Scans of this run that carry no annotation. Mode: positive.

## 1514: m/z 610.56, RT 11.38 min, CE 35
      m/z INTENSITY
   466.08      1000

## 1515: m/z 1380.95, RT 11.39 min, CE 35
      m/z INTENSITY
   534.02      1000

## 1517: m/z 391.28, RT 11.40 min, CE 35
      m/z INTENSITY
   280.01      1000
   166.90       810
   279.04       616
   163.57       310
   261.82       309
   150.04       195
   148.91       179
   351.07       177

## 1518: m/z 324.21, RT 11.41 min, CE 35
      m/z INTENSITY
   269.21      1000
   268.10       234

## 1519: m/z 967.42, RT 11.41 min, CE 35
      m/z INTENSITY
   894.42      1000

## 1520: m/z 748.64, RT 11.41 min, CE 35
      m/z INTENSITY
   250.19      1000

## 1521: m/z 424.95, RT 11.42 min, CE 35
      m/z INTENSITY
   383.38      1000
   191.12       432
   367.72       275
   345.69       160

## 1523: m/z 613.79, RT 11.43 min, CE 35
      m/z INTENSITY
   483.25      1000
   595.94       490
   585.91       361
   573.37       229
   550.29       189
   492.48       164

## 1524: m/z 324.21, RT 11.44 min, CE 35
      m/z INTENSITY
   269.29      1000
   268.24       228
   213.32        73

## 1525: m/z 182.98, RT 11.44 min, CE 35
      m/z INTENSITY
   141.88      1000

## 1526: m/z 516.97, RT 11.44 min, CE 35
      m/z INTENSITY
   213.53      1000
   208.45       202

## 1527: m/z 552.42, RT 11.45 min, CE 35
      m/z INTENSITY
   510.95      1000
   535.81       744
   516.23       729
   370.72       502
   483.82       385
   154.24       216

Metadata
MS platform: LTQ-FT (Thermo Fisher Scientific)
Sample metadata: a blank or control run
Title: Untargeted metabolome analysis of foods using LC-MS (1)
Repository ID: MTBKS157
